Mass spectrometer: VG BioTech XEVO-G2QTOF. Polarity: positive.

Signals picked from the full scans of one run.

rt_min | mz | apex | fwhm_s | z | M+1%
5.23 | 1111.532 | 6.3e2 | 1 | - | -
5.23 | 787.311 | 6.0e2 | 3 | - | -
5.24 | 611.284 | 1.9e3 | 1 | 1 | 40
5.24 | 1213.540 | 1.2e3 | 1 | - | -
5.24 | 1192.521 | 6.5e2 | 1 | - | -
5.24 | 1196.636 | 6.3e2 | 1 | - | -
5.24 | 1112.586 | 1.6e3 | 1 | - | -
5.24 | 1213.583 | 1.5e3 | 1 | - | -
5.24 | 1211.536 | 1.0e3 | 1 | - | -
5.24 | 1195.565 | 7.8e2 | 2 | - | -
5.24 | 1054.493 | 6.7e2 | 1 | - | -
5.24 | 1214.052 | 1.3e3 | 2 | 1 | 44
5.24 | 1197.607 | 1.0e3 | 1 | 1 | 71
5.24 | 814.282 | 9.0e2 | 4 | - | -
5.24 | 574.287 | 8.2e2 | 1 | - | -
5.24 | 1110.531 | 1.6e3 | 2 | - | -
5.24 | 1130.568 | 6.4e2 | 1 | - | -
5.24 | 1124.527 | 5.9e2 | 2 | - | -
5.24 | 874.353 | 1.2e3 | 3 | - | -
5.24 | 1210.534 | 1.1e3 | 1 | - | -
5.24 | 1213.060 | 1.0e3 | 1 | - | -
5.24 | 1332.672 | 7.3e2 | 2 | - | -
5.24 | 1124.573 | 7.0e2 | 1 | - | -
5.25 | 1032.518 | 1.2e3 | 2 | - | -
5.25 | 1214.592 | 9.1e2 | 1 | - | -
5.25 | 1108.586 | 7.4e2 | 3 | 1 | 52
5.25 | 1197.562 | 6.7e2 | 2 | 1 | 66
5.25 | 1211.516 | 6.4e2 | 1 | - | -
5.25 | 593.283 | 2.0e3 | 2 | - | -
5.25 | 305.248 | 1.2e3 | 3 | - | -
5.25 | 578.315 | 1.2e3 | 2 | - | -
5.25 | 1114.569 | 1.1e3 | 1 | - | -
5.25 | 469.259 | 1.0e3 | 1 | - | -
5.25 | 302.181 | 9.6e2 | 2 | - | -
5.25 | 277.633 | 7.7e2 | 3 | - | -
5.25 | 1110.606 | 1.2e3 | 2 | - | -
5.25 | 594.294 | 6.6e2 | 1 | - | -
5.25 | 1196.593 | 2.1e3 | 2 | - | -
5.25 | 404.188 | 1.7e3 | 3 | - | -
5.25 | 1256.598 | 7.3e2 | 2 | 1 | 55
5.25 | 1195.585 | 1.1e3 | 2 | - | -
5.25 | 624.284 | 6.0e2 | 1 | - | -
5.26 | 305.246 | 1.4e3 | 7 | - | -
5.26 | 1210.517 | 7.0e2 | 1 | - | -
5.26 | 1171.599 | 6.1e2 | 1 | - | -
5.26 | 1204.052 | 6.1e2 | 1 | - | -
5.26 | 1110.511 | 9.1e2 | 1 | - | -
5.26 | 1110.576 | 7.6e2 | 1 | - | -
5.26 | 1110.626 | 5.9e2 | 1 | - | -
5.26 | 1113.543 | 2.0e3 | 1 | - | -
5.26 | 265.159 | 8.2e2 | 2 | - | -
5.26 | 1194.581 | 1.7e3 | 3 | - | -
5.26 | 1113.581 | 1.3e3 | 1 | - | -
5.26 | 1111.527 | 9.2e2 | 2 | - | -
5.27 | 1056.506 | 6.5e2 | 2 | - | -
5.27 | 1170.584 | 7.9e2 | 2 | - | -
5.27 | 415.193 | 5.9e2 | 2 | - | -
5.27 | 301.216 | 9.4e2 | 2 | - | -
5.27 | 1192.506 | 6.5e2 | 2 | - | -
5.27 | 287.235 | 1.1e3 | 3 | - | -
5.27 | 1195.561 | 6.8e2 | 1 | - | -
5.27 | 1092.511 | 6.8e2 | 0 | 1 | 48
5.27 | 484.233 | 7.6e2 | 1 | - | -
5.27 | 1208.539 | 6.4e2 | 0 | - | -
5.27 | 593.304 | 6.1e2 | 1 | - | -
5.27 | 487.254 | 7.6e2 | 1 | - | -
5.27 | 1192.533 | 6.5e2 | 2 | - | -
5.27 | 441.309 | 6.1e2 | 1 | - | -
5.28 | 1208.514 | 1.1e3 | 2 | 1 | 68
5.28 | 1209.489 | 6.1e2 | 1 | - | -
5.28 | 469.249 | 1.4e3 | 1 | - | -
5.28 | 485.255 | 7.1e2 | 1 | - | -
5.28 | 576.289 | 6.4e2 | 1 | - | -
5.28 | 547.261 | 7.2e2 | 1 | - | -
5.28 | 611.309 | 6.3e2 | 1 | - | -
5.28 | 235.169 | 1.2e3 | 3 | - | -
5.28 | 265.157 | 1.0e3 | 2 | - | -
5.28 | 1209.537 | 7.2e2 | 1 | - | -
5.28 | 267.209 | 6.3e2 | 1 | - | -
5.28 | 319.222 | 6.2e2 | 1 | - | -
5.29 | 471.270 | 1.1e3 | 1 | - | -
5.29 | 795.358 | 9.1e2 | 2 | - | -
5.29 | 593.292 | 7.4e2 | 1 | - | -
5.29 | 709.304 | 7.3e2 | 2 | 1 | 42
5.29 | 221.188 | 1.6e3 | 2 | 1 | 22
5.29 | 147.115 | 8.3e2 | 2 | - | -
5.29 | 321.242 | 8.5e2 | 2 | - | -
5.29 | 830.309 | 7.3e2 | 1 | 1 | 38
5.29 | 469.256 | 1.2e3 | 1 | 1 | 30
5.29 | 467.227 | 1.1e3 | 1 | - | -
5.29 | 301.219 | 8.2e2 | 2 | - | -
5.29 | 381.135 | 7.0e2 | 1 | - | -
5.29 | 794.354 | 1.9e3 | 1 | - | -
5.29 | 682.248 | 1.1e3 | 2 | - | -
5.30 | 451.248 | 1.2e3 | 2 | 1 | 41
5.30 | 303.231 | 1.7e3 | 3 | - | -
5.30 | 1201.483 | 7.1e2 | 1 | 1 | 115
5.30 | 451.245 | 1.5e3 | 2 | - | -
5.30 | 301.216 | 1.1e3 | 2 | - | -
5.30 | 397.130 | 1.1e3 | 2 | - | -
5.30 | 547.254 | 8.6e2 | 2 | 1 | 47
5.30 | 1202.450 | 1.1e3 | 2 | 1 | 63
5.30 | 433.232 | 7.7e2 | 2 | - | -
5.31 | 1201.456 | 1.9e3 | 2 | 1 | 42
5.31 | 1085.487 | 6.8e2 | 0 | - | -
5.31 | 1121.493 | 6.7e2 | 2 | 1 | 65
5.31 | 423.290 | 6.9e2 | 1 | - | -
5.31 | 503.260 | 1.1e3 | 3 | - | -
5.31 | 299.163 | 1.1e3 | 2 | - | -
5.31 | 339.109 | 7.4e2 | 3 | - | -
5.31 | 547.200 | 1.8e3 | 4 | - | -
5.31 | 487.262 | 1.1e3 | 3 | 1 | 34
5.31 | 830.286 | 6.3e2 | 1 | - | -
5.31 | 285.220 | 1.8e3 | 3 | - | -
5.31 | 425.305 | 8.1e2 | 3 | - | -
5.31 | 1087.485 | 8.0e2 | 1 | - | -
5.31 | 533.272 | 6.9e2 | 2 | - | -
5.32 | 1169.470 | 8.7e2 | 1 | - | -
5.32 | 267.210 | 8.4e2 | 4 | - | -
5.32 | 1106.492 | 7.0e2 | 2 | 1 | 65
5.32 | 469.262 | 7.0e2 | 1 | - | -
5.32 | 257.191 | 6.8e2 | 3 | - | -
5.32 | 467.239 | 2.0e3 | 3 | 1 | 37
5.32 | 1085.481 | 6.7e2 | 1 | - | -
5.32 | 1187.470 | 1.7e3 | 3 | 1 | 69
5.32 | 267.172 | 1.2e3 | 2 | - | -
5.32 | 567.236 | 7.3e2 | 1 | - | -
5.32 | 147.116 | 7.2e2 | 5 | - | -
5.32 | 435.252 | 2.1e3 | 4 | 1 | 30
5.32 | 472.277 | 1.3e3 | 2 | - | -
5.32 | 443.316 | 1.0e3 | 2 | - | -
5.32 | 450.232 | 6.7e2 | 1 | - | -
5.32 | 1072.494 | 6.4e2 | 1 | 1 | 63
5.33 | 469.247 | 1.0e3 | 3 | - | -
5.33 | 1201.470 | 9.9e2 | 1 | - | -
5.33 | 1109.530 | 6.4e2 | 2 | - | -
5.33 | 187.096 | 1.6e3 | 3 | - | -
5.33 | 215.179 | 1.4e3 | 5 | - | -
5.33 | 173.132 | 7.3e2 | 6 | - | -
5.33 | 407.299 | 7.1e2 | 1 | - | -
5.33 | 530.312 | 6.7e2 | 2 | - | -
5.33 | 285.184 | 1.5e3 | 3 | 1 | 24
5.33 | 1087.497 | 7.7e2 | 2 | 1 | 78
5.33 | 483.230 | 6.6e2 | 1 | - | -
5.33 | 431.223 | 6.3e2 | 1 | - | -
5.33 | 284.172 | 1.1e3 | 2 | - | -
5.33 | 233.190 | 9.6e2 | 5 | - | -
5.33 | 472.269 | 8.1e2 | 1 | - | -
5.33 | 209.152 | 6.9e2 | 3 | - | -
5.33 | 409.168 | 6.8e2 | 2 | - | -
5.33 | 145.100 | 5.9e2 | 3 | - | -
5.33 | 1092.519 | 5.9e2 | 1 | - | -
5.33 | 443.278 | 1.4e3 | 3 | - | -
5.33 | 167.069 | 1.1e3 | 2 | - | -
5.33 | 239.179 | 8.3e2 | 2 | - | -
5.34 | 533.260 | 6.0e2 | 1 | - | -
5.34 | 1105.483 | 1.3e3 | 1 | - | -
5.34 | 533.221 | 1.3e3 | 3 | 1 | 30
5.34 | 1071.485 | 7.9e2 | 3 | - | -
5.34 | 1053.486 | 7.1e2 | 1 | - | -
5.34 | 1091.497 | 7.1e2 | 3 | - | -
5.34 | 569.241 | 1.3e3 | 4 | - | -
5.34 | 311.201 | 1.1e3 | 3 | - | -
5.34 | 1090.512 | 2.0e3 | 3 | 1 | 45
5.34 | 454.268 | 7.8e2 | 2 | - | -
5.34 | 1089.528 | 1.7e3 | 1 | - | -
5.34 | 591.279 | 7.6e2 | 1 | - | -
5.34 | 888.369 | 6.7e2 | 2 | - | -
5.35 | 265.158 | 1.4e3 | 0 | - | -
5.35 | 151.075 | 1.2e3 | 3 | - | -
5.35 | 1105.501 | 9.7e2 | 1 | - | -
5.35 | 457.293 | 1.1e3 | 2 | - | -
5.35 | 719.310 | 1.1e3 | 3 | - | -
5.35 | 533.237 | 6.9e2 | 1 | - | -
5.35 | 1008.526 | 6.4e2 | 1 | - | -
5.35 | 449.235 | 1.8e3 | 1 | - | -
5.35 | 421.271 | 9.4e2 | 3 | - | -
5.35 | 267.175 | 9.0e2 | 1 | - | -
5.35 | 472.277 | 9.0e2 | 1 | - | -
5.35 | 548.317 | 1.2e3 | 3 | - | -
5.35 | 1007.524 | 2.0e3 | 3 | - | -
5.35 | 609.293 | 1.0e3 | 3 | 1 | 39
5.36 | 439.285 | 1.8e3 | 3 | 1 | 35
5.36 | 231.049 | 7.3e2 | 3 | - | -
5.36 | 442.297 | 7.2e2 | 1 | - | -
5.36 | 719.325 | 1.7e3 | 3 | 1 | 42
5.36 | 265.161 | 1.4e3 | 1 | - | -
5.36 | 725.378 | 1.1e3 | 2 | 1 | 49
5.36 | 219.174 | 8.0e2 | 7 | 1 | 25
5.36 | 443.321 | 9.7e2 | 1 | - | -
5.36 | 339.108 | 9.4e2 | 3 | - | -
5.36 | 725.358 | 6.2e2 | 1 | - | -
5.37 | 175.147 | 8.0e2 | 6 | - | -
5.37 | 221.190 | 1.9e3 | 2 | - | -
5.37 | 653.244 | 1.5e3 | 2 | - | -
5.37 | 201.163 | 1.2e3 | 5 | 1 | 21
5.37 | 303.232 | 1.0e3 | 2 | - | -
5.37 | 203.179 | 2.1e3 | 3 | 1 | 17
5.37 | 501.323 | 8.8e2 | 1 | - | -
5.37 | 435.260 | 7.1e2 | 1 | - | -
5.37 | 450.228 | 6.4e2 | 1 | - | -
5.37 | 1188.469 | 5.8e2 | 1 | - | -
5.37 | 551.230 | 1.3e3 | 1 | 1 | 34
5.37 | 311.237 | 1.1e3 | 2 | - | -
5.37 | 269.227 | 7.0e2 | 2 | - | -
5.37 | 648.282 | 6.8e2 | 2 | 1 | 37
5.38 | 329.248 | 1.7e3 | 2 | - | -
5.38 | 426.307 | 9.8e2 | 2 | - | -
5.38 | 577.304 | 1.5e3 | 3 | - | -
5.38 | 623.376 | 8.2e2 | 2 | 1 | 30
5.38 | 133.101 | 6.7e2 | 1 | - | -
5.38 | 1187.470 | 7.3e2 | 1 | - | -
5.38 | 330.249 | 6.0e2 | 1 | - | -
5.38 | 1104.479 | 2.1e3 | 1 | - | -
5.38 | 469.248 | 1.7e3 | 3 | - | -
5.38 | 451.232 | 9.6e2 | 1 | - | -
5.38 | 925.332 | 9.5e2 | 0 | - | -
5.38 | 981.593 | 8.1e2 | 2 | 1 | 56
5.39 | 623.385 | 9.7e2 | 1 | 1 | 26
5.39 | 605.369 | 1.4e3 | 2 | - | -
5.39 | 451.242 | 1.1e3 | 1 | - | -
5.39 | 1061.560 | 1.0e3 | 1 | 1 | 32
5.39 | 605.381 | 7.7e2 | 1 | - | -
5.39 | 605.358 | 7.5e2 | 1 | - | -
5.39 | 221.195 | 6.9e2 | 1 | - | -
5.39 | 1166.439 | 6.8e2 | 1 | - | -
5.39 | 406.281 | 5.8e2 | 1 | - | -
5.39 | 1105.502 | 1.1e3 | 1 | - | -
5.39 | 1123.473 | 8.2e2 | 1 | - | -
5.39 | 1086.504 | 7.9e2 | 1 | - | -
5.39 | 344.148 | 6.6e2 | 1 | - | -
5.39 | 483.222 | 1.3e3 | 2 | - | -
5.39 | 529.189 | 1.4e3 | 8 | 1 | 33
5.39 | 287.238 | 8.0e2 | 1 | - | -
5.40 | 1368.624 | 1.2e3 | 0 | 1 | 113
5.40 | 1049.457 | 1.2e3 | 2 | 1 | 61
5.40 | 1201.944 | 8.4e2 | 0 | - | -
5.40 | 1166.457 | 1.0e3 | 1 | - | -
5.40 | 1147.407 | 6.3e2 | 1 | - | -
5.40 | 281.156 | 6.1e2 | 1 | - | -
5.40 | 1287.672 | 1.0e3 | 1 | - | -
5.40 | 269.223 | 6.4e2 | 1 | - | -
5.40 | 483.229 | 1.1e3 | 3 | - | -
5.40 | 1192.951 | 7.0e2 | 1 | - | -
5.40 | 124.085 | 6.8e2 | 1 | - | -
5.40 | 235.169 | 6.7e2 | 4 | - | -
5.40 | 1006.531 | 6.1e2 | 1 | 1 | 52
5.40 | 590.279 | 1.4e3 | 4 | - | -
5.40 | 407.303 | 9.0e2 | 1 | - | -
5.41 | 682.251 | 1.8e3 | 4 | - | -
5.41 | 501.315 | 8.4e2 | 1 | - | -
5.41 | 407.257 | 7.6e2 | 1 | - | -
5.41 | 431.222 | 2.0e3 | 8 | - | -
5.41 | 1351.580 | 9.5e2 | 1 | - | -
5.41 | 567.210 | 8.0e2 | 4 | 1 | 26
5.41 | 1124.510 | 8.9e2 | 1 | - | -
5.41 | 1105.518 | 6.9e2 | 1 | - | -
5.41 | 344.142 | 6.1e2 | 1 | - | -
5.41 | 683.255 | 8.2e2 | 2 | - | -
5.42 | 1105.480 | 1.2e3 | 1 | - | -
5.42 | 1192.962 | 8.8e2 | 1 | - | -
5.42 | 1161.486 | 6.6e2 | 1 | - | -
5.42 | 935.405 | 5.9e2 | 4 | - | -
5.42 | 424.293 | 1.9e3 | 3 | - | -
5.42 | 450.236 | 1.6e3 | 8 | - | -
5.42 | 1370.616 | 1.6e3 | 3 | - | -
5.42 | 737.344 | 1.3e3 | 1 | - | -
5.42 | 1205.446 | 1.0e3 | 1 | - | -
5.42 | 1153.464 | 7.2e2 | 1 | - | -
5.42 | 1493.051 | 6.8e2 | 3 | - | -
5.42 | 281.151 | 6.0e2 | 1 | - | -
5.42 | 586.230 | 1.0e3 | 1 | - | -
5.42 | 1087.504 | 8.9e2 | 1 | - | -
5.42 | 1192.950 | 7.9e2 | 1 | - | -
5.42 | 339.112 | 7.2e2 | 1 | - | -
5.42 | 301.214 | 6.0e2 | 1 | - | -
5.43 | 317.175 | 2.1e3 | 8 | - | -
5.43 | 689.362 | 1.3e3 | 2 | 1 | 39
5.43 | 566.226 | 1.2e3 | 1 | - | -
5.43 | 1068.468 | 1.1e3 | 3 | - | -
5.43 | 749.371 | 9.9e2 | 3 | - | -
5.43 | 469.255 | 8.9e2 | 1 | - | -
5.43 | 459.310 | 7.3e2 | 2 | - | -
5.43 | 1289.639 | 7.2e2 | 1 | - | -
5.43 | 548.251 | 5.9e2 | 1 | - | -
5.43 | 689.352 | 1.0e3 | 2 | 1 | 53
5.43 | 1206.482 | 5.9e2 | 2 | - | -
5.43 | 1201.931 | 6.0e2 | 1 | - | -
5.43 | 1287.683 | 1.7e3 | 1 | - | -
5.43 | 709.313 | 1.4e3 | 1 | - | -
5.43 | 1023.530 | 1.2e3 | 3 | - | -
5.43 | 1193.451 | 8.8e2 | 2 | 1 | 35
5.43 | 255.210 | 8.1e2 | 2 | - | -
5.43 | 1370.576 | 7.2e2 | 1 | - | -
5.43 | 1192.459 | 6.8e2 | 2 | - | -
5.43 | 432.230 | 5.9e2 | 1 | - | -
5.43 | 1005.512 | 1.1e3 | 1 | - | -
5.43 | 1049.468 | 6.6e2 | 1 | 1 | 66
5.43 | 408.268 | 6.2e2 | 1 | - | -
5.43 | 1087.483 | 1.4e3 | 3 | - | -
5.43 | 339.108 | 9.5e2 | 5 | - | -
5.43 | 548.259 | 8.2e2 | 3 | - | -
5.43 | 1153.477 | 7.9e2 | 3 | - | -
5.44 | 1185.445 | 1.5e3 | 4 | 1 | 36
5.44 | 1201.957 | 1.1e3 | 5 | - | -
5.44 | 1270.611 | 9.1e2 | 1 | - | -
5.44 | 281.156 | 7.3e2 | 1 | - | -
5.44 | 1493.552 | 7.0e2 | 1 | - | -
5.44 | 501.322 | 1.2e3 | 4 | - | -
5.44 | 749.384 | 9.4e2 | 1 | - | -
5.44 | 1453.583 | 7.9e2 | 3 | - | -
5.44 | 549.208 | 6.5e2 | 1 | - | -
5.44 | 413.210 | 6.1e2 | 1 | - | -
5.44 | 283.206 | 6.1e2 | 3 | - | -
5.44 | 586.221 | 1.2e3 | 4 | - | -
5.44 | 709.321 | 1.0e3 | 2 | - | -
5.44 | 125.059 | 8.5e2 | 5 | - | -
5.44 | 1049.451 | 8.3e2 | 1 | - | -
5.44 | 413.215 | 6.8e2 | 5 | - | -
5.44 | 1169.475 | 6.0e2 | 1 | - | -
5.44 | 171.097 | 5.8e2 | 1 | - | -
5.44 | 1269.663 | 1.2e3 | 1 | - | -
5.44 | 1071.490 | 9.0e2 | 2 | 1 | 81
5.44 | 1024.534 | 8.4e2 | 3 | - | -
5.44 | 1042.543 | 7.6e2 | 2 | - | -
5.44 | 143.070 | 7.5e2 | 3 | - | -
5.44 | 459.315 | 7.0e2 | 1 | - | -
5.44 | 1350.603 | 1.9e3 | 1 | - | -
5.44 | 409.167 | 7.7e2 | 2 | - | -
5.44 | 1119.559 | 7.0e2 | 1 | - | -
5.44 | 329.249 | 6.3e2 | 2 | - | -
5.45 | 709.301 | 1.6e3 | 3 | 1 | 36
5.45 | 453.265 | 1.0e3 | 3 | - | -
5.45 | 151.075 | 9.7e2 | 7 | - | -
5.45 | 1129.412 | 8.7e2 | 3 | - | -
5.45 | 483.310 | 1.6e3 | 3 | - | -
5.45 | 1041.536 | 1.1e3 | 3 | - | -
5.45 | 1089.497 | 7.8e2 | 3 | - | -
5.45 | 1192.437 | 7.4e2 | 3 | 2 | 129
5.45 | 1106.482 | 6.6e2 | 1 | - | -
5.45 | 987.507 | 6.3e2 | 3 | - | -
5.45 | 1067.469 | 1.6e3 | 5 | - | -
5.45 | 1071.504 | 1.3e3 | 3 | 1 | 54
5.45 | 1152.471 | 1.1e3 | 3 | - | -
5.45 | 408.262 | 7.8e2 | 3 | - | -
5.45 | 548.250 | 7.4e2 | 1 | - | -
5.45 | 1005.539 | 7.3e2 | 1 | - | -
5.45 | 405.279 | 2.0e3 | 3 | - | -
5.45 | 407.292 | 8.2e2 | 2 | - | -
5.45 | 303.232 | 7.3e2 | 2 | - | -
5.45 | 1493.069 | 6.3e2 | 3 | 1 | 69
5.45 | 533.221 | 2.1e3 | 4 | - | -
5.45 | 1287.663 | 1.4e3 | 1 | - | -
5.45 | 1024.519 | 6.5e2 | 2 | - | -
5.46 | 1023.542 | 1.3e3 | 1 | - | -
5.46 | 365.141 | 8.2e2 | 2 | - | -
5.46 | 1072.518 | 6.9e2 | 1 | - | -
5.46 | 201.162 | 6.0e2 | 1 | - | -
5.46 | 1071.484 | 1.1e3 | 2 | - | -
5.46 | 301.216 | 8.5e2 | 4 | - | -
5.46 | 1462.589 | 6.6e2 | 4 | - | -
5.46 | 505.285 | 6.4e2 | 1 | - | -
5.46 | 453.259 | 1.1e3 | 3 | - | -
5.46 | 435.254 | 1.1e3 | 4 | - | -
5.46 | 281.153 | 9.4e2 | 2 | - | -
5.46 | 1351.620 | 6.4e2 | 1 | - | -
5.46 | 1029.504 | 6.1e2 | 2 | - | -
5.46 | 305.248 | 1.8e3 | 4 | - | -
5.46 | 586.231 | 1.0e3 | 1 | - | -
5.46 | 124.084 | 8.0e2 | 6 | - | -
5.46 | 1049.465 | 6.2e2 | 2 | 1 | 92
5.46 | 1024.550 | 6.0e2 | 1 | - | -
5.46 | 281.155 | 7.3e2 | 1 | - | -
5.46 | 1202.961 | 6.6e2 | 3 | - | -
5.47 | 709.307 | 1.3e3 | 2 | - | -
5.47 | 1124.496 | 1.2e3 | 3 | - | -
5.47 | 1161.968 | 7.3e2 | 1 | - | -
5.47 | 1462.090 | 7.0e2 | 4 | - | -
5.47 | 1152.980 | 8.4e2 | 4 | - | -
5.47 | 1269.658 | 7.6e2 | 1 | - | -
5.47 | 1161.985 | 7.0e2 | 2 | - | -
5.47 | 1367.587 | 2.1e3 | 1 | - | -
5.47 | 1205.462 | 1.5e3 | 7 | - | -
5.47 | 1023.526 | 1.2e3 | 1 | 1 | 43
5.47 | 1167.440 | 1.3e3 | 5 | - | -
5.47 | 1124.527 | 7.9e2 | 2 | - | -
5.47 | 1453.102 | 7.4e2 | 2 | - | -
5.47 | 534.226 | 6.6e2 | 4 | - | -
5.47 | 1006.535 | 6.3e2 | 1 | - | -
5.47 | 989.496 | 6.0e2 | 1 | - | -
5.47 | 299.164 | 2.0e3 | 8 | - | -
5.47 | 483.322 | 1.0e3 | 1 | - | -
5.47 | 435.249 | 8.4e2 | 1 | - | -
5.47 | 171.091 | 7.9e2 | 8 | - | -
5.47 | 1042.547 | 7.6e2 | 2 | - | -
5.48 | 1350.616 | 7.3e2 | 0 | - | -
5.48 | 1167.421 | 7.0e2 | 1 | - | -
5.48 | 553.301 | 7.0e2 | 1 | - | -
5.48 | 1087.482 | 1.3e3 | 4 | 1 | 41
5.48 | 1068.478 | 7.7e2 | 3 | - | -
